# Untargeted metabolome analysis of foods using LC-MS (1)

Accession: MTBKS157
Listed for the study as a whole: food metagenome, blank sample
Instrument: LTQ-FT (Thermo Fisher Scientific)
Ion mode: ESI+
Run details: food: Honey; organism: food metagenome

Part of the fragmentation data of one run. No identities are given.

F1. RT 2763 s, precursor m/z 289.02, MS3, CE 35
m/z	norm. int.
253.2471	1.00
183.1269	0.34
271.1661	0.23
211.2205	0.23

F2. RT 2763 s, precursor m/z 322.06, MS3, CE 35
m/z	norm. int.
238.0970	1.00
294.1901	0.43
278.1975	0.33
280.1409	0.14
304.2455	0.08
254.2435	0.08
307.0974	0.06
252.1094	0.06
276.0937	0.05

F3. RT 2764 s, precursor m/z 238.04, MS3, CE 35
m/z	norm. int.
209.9800	1.00
181.9850	0.49
200.0240	0.04
228.1754	0.04

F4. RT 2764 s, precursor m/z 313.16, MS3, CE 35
m/z	norm. int.
295.3131	1.00
132.7881	0.45
293.3189	0.34
281.0795	0.31
168.9611	0.31
285.2188	0.25
277.0688	0.24
108.9028	0.23
165.1219	0.23
207.1234	0.21
123.1607	0.19
200.4750	0.16
247.3910	0.14
297.0062	0.11
202.4233	0.08
193.0440	0.07

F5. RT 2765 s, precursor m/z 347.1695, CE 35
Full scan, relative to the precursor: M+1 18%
m/z	norm. int.
203.0365	1.00
293.1050	0.91
329.1826	0.83
184.9590	0.80
311.0755	0.57
127.0101	0.14
274.1237	0.10
280.8997	0.08
330.0816	0.05
275.0752	0.04
301.0630	0.04
214.8569	0.04
229.1889	0.04

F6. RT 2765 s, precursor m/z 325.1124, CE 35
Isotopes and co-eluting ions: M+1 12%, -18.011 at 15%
m/z	norm. int.
288.8919	1.00
268.1359	0.98
269.1815	0.48
307.0896	0.27
270.9598	0.18
288.1819	0.13
253.0372	0.10
126.9386	0.07
259.2537	0.06

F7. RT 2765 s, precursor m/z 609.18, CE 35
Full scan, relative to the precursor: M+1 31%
m/z	norm. int.
463.1641	1.00
301.1222	0.10

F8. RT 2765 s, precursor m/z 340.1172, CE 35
m/z	norm. int.
322.1605	1.00
238.1259	0.35
278.2151	0.17
294.2100	0.09
296.1902	0.09
280.1284	0.06

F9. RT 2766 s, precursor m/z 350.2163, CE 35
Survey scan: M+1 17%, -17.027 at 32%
m/z	norm. int.
153.0533	1.00
333.3472	0.93
285.7747	0.90
330.4073	0.78
206.9766	0.69
315.2412	0.67
292.2894	0.65
253.9846	0.64
308.3310	0.52
258.9319	0.43
306.0455	0.40
290.3334	0.31
259.9662	0.30
187.9617	0.30
301.3649	0.28
168.1351	0.28
302.1856	0.26
241.1484	0.25
305.2061	0.22
296.3035	0.20
303.9326	0.20
169.1911	0.15
278.2177	0.15
318.1359	0.08

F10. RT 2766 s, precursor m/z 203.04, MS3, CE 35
m/z	norm. int.
185.0006	1.00

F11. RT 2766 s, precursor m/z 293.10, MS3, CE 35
m/z	norm. int.
275.1284	1.00
247.2293	0.41
265.2162	0.22
229.2337	0.21
108.9450	0.16
246.6165	0.09
257.2495	0.09
238.8761	0.05
182.8283	0.04
203.3302	0.04
230.9953	0.03

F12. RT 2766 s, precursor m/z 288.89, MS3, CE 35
m/z	norm. int.
179.1932	1.00
224.8898	0.82
135.1339	0.79
258.9267	0.24
230.3534	0.22

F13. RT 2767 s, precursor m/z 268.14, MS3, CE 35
m/z	norm. int.
211.9956	1.00
252.2506	0.05

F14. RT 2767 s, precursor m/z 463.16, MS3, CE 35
m/z	norm. int.
301.1932	1.00

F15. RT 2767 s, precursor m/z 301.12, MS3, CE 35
m/z	norm. int.
286.0896	1.00

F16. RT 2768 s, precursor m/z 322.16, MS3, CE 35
m/z	norm. int.
237.9900	1.00
294.1994	0.33
280.0895	0.24
278.1773	0.20
307.2307	0.07
254.3286	0.07
304.1983	0.05
252.1637	0.04
276.1923	0.03

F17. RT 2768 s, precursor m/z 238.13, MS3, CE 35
m/z	norm. int.
209.9802	1.00
182.0098	0.61
200.1253	0.09
228.2390	0.03

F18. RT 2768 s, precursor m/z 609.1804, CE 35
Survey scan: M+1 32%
m/z	norm. int.
463.0620	1.00
301.2227	0.10

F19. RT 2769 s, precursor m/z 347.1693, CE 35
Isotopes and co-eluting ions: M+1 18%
m/z	norm. int.
185.0620	1.00
202.9670	0.94
329.1581	0.94
293.1145	0.80
311.1400	0.53
274.0776	0.15
126.9684	0.14
330.1944	0.12
280.8417	0.08
229.1192	0.06
301.3615	0.05
270.1981	0.04
241.2458	0.04
265.2838	0.04
275.1891	0.03

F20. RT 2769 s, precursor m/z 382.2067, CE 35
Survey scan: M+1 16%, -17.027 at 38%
m/z	norm. int.
347.0273	1.00
365.0038	0.17
311.2779	0.13
364.2556	0.11
292.1801	0.07

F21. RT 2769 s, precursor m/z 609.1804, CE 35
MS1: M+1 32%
m/z	norm. int.
463.0767	1.00
464.0721	0.61
301.2082	0.10
302.1895	0.06

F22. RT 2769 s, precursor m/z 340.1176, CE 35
m/z	norm. int.
322.1341	1.00
238.0035	0.43
278.2584	0.20
296.1916	0.12
294.1708	0.11
280.1781	0.05

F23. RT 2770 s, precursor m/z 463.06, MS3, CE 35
m/z	norm. int.
301.1078	1.00

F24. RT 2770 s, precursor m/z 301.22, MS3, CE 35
m/z	norm. int.
286.1945	1.00

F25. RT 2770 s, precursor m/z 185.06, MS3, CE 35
m/z	norm. int.
138.9661	1.00
121.0627	0.35
166.9997	0.12
149.0040	0.11
111.0215	0.08
99.1402	0.06
130.9970	0.05

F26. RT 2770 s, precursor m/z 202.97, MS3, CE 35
m/z	norm. int.
185.1814	1.00

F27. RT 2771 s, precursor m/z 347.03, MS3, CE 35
m/z	norm. int.
203.1144	1.00
293.2012	0.88
310.6528	0.28
328.9029	0.22
127.0484	0.16
311.3566	0.15
120.7712	0.12
185.0193	0.10
125.2779	0.10
340.1799	0.08

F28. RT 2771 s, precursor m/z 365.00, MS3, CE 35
m/z	norm. int.
346.4473	1.00
292.1639	0.93
347.0481	0.58
322.3191	0.54
202.3729	0.28
332.1977	0.27
262.0647	0.20
308.0597	0.18
194.2617	0.11

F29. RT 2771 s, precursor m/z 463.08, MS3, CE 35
m/z	norm. int.
301.0999	1.00

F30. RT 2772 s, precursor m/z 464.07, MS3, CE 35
m/z	norm. int.
302.1998	1.00
301.1506	0.49

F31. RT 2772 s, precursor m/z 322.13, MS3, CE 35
m/z	norm. int.
238.0630	1.00
294.2115	0.38
278.1972	0.20
280.0811	0.15
276.1903	0.11
304.0810	0.07
210.1086	0.07
252.2766	0.04
307.0963	0.03

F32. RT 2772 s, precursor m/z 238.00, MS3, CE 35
m/z	norm. int.
210.0302	1.00
181.9982	0.47
200.0495	0.14
228.1433	0.05

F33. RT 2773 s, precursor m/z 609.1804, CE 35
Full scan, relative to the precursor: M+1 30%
m/z	norm. int.
463.1505	1.00
301.2039	0.11

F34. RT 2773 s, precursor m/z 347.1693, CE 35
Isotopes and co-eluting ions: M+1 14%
m/z	norm. int.
329.1183	1.00
202.8980	0.77
185.0005	0.73
293.1292	0.68
311.0982	0.55
126.9575	0.21
274.1309	0.15
301.1303	0.09
330.2147	0.07
270.2041	0.07
256.1291	0.04
312.1595	0.03
280.9551	0.03
229.1042	0.03

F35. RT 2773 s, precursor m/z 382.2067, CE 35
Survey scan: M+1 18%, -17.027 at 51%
m/z	norm. int.
347.0518	1.00
364.9969	0.28
292.1275	0.11
311.2038	0.11
364.2723	0.08

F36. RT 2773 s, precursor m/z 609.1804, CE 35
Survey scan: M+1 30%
m/z	norm. int.
463.0769	1.00
464.1074	0.86
301.1022	0.12
302.1896	0.09

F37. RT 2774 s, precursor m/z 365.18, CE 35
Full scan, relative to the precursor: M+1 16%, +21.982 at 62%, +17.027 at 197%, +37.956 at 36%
m/z	norm. int.
347.1146	1.00
311.2386	0.38
275.3052	0.24
329.3321	0.09
202.9878	0.08
348.2502	0.06
355.8074	0.06
281.2794	0.06
305.1747	0.05
230.2893	0.04
186.1285	0.04
339.0125	0.03
332.9315	0.03
246.8367	0.03
306.2620	0.03

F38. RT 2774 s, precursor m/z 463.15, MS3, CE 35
m/z	norm. int.
301.1200	1.00

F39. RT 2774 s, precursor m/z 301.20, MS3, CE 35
m/z	norm. int.
286.1291	1.00

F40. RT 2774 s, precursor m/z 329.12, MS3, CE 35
m/z	norm. int.
311.1660	1.00
185.1113	0.52
293.3113	0.50
126.9020	0.31
283.2407	0.19
174.9791	0.18
171.9634	0.12
280.9542	0.12
168.0607	0.11
203.0361	0.11
123.2121	0.11
267.2485	0.09
227.0487	0.06
275.4044	0.05

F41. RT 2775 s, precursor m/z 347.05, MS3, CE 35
m/z	norm. int.
185.0040	1.00
293.1540	0.90
202.9011	0.79
329.1245	0.56
310.9091	0.39
126.9211	0.14
211.2838	0.08
139.2404	0.04
280.8893	0.04

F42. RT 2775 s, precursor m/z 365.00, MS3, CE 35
m/z	norm. int.
336.4180	1.00
122.2636	0.83
213.0495	0.77
311.1549	0.45
277.9666	0.33
214.0779	0.16

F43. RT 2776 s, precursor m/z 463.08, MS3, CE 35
m/z	norm. int.
301.1542	1.00

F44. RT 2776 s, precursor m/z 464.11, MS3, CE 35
m/z	norm. int.
302.1301	1.00
301.0794	0.46

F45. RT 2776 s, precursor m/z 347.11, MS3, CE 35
m/z	norm. int.
329.0272	1.00
322.0497	0.55
311.3444	0.30
185.2794	0.24

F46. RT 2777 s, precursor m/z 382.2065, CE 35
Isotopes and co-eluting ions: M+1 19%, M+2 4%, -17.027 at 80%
m/z	norm. int.
347.1098	1.00
365.1722	0.49
364.4285	0.23
311.0746	0.21
292.2232	0.16

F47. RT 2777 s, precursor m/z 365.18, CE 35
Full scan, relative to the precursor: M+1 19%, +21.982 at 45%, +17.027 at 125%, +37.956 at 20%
m/z	norm. int.
347.1753	1.00
311.1913	0.66
329.1818	0.14
348.3354	0.12
203.0902	0.05
233.0226	0.05
318.8657	0.05
245.2884	0.04
181.1639	0.03

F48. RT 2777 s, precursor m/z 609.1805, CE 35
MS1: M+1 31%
m/z	norm. int.
464.2197	1.00
463.2211	0.52
302.0857	0.08
301.1539	0.07
592.2768	0.05

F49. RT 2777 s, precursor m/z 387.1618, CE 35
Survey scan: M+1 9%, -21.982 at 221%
m/z	norm. int.
327.2445	1.00
369.2313	0.68
297.0959	0.45
225.2016	0.45
370.2943	0.08
267.0220	0.07
368.3090	0.05
351.1134	0.05
328.0847	0.05

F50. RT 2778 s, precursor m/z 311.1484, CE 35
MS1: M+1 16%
m/z	norm. int.
293.1284	1.00
247.1439	0.12
185.0528	0.10
275.2003	0.09
279.0969	0.07
265.2300	0.05
163.0940	0.04
217.0184	0.03

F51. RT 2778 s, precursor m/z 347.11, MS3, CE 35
m/z	norm. int.
185.0180	1.00
293.0394	0.92
203.0233	0.81
329.2215	0.32
311.0185	0.14
127.0430	0.12
112.3791	0.08
145.0228	0.06
280.6674	0.03
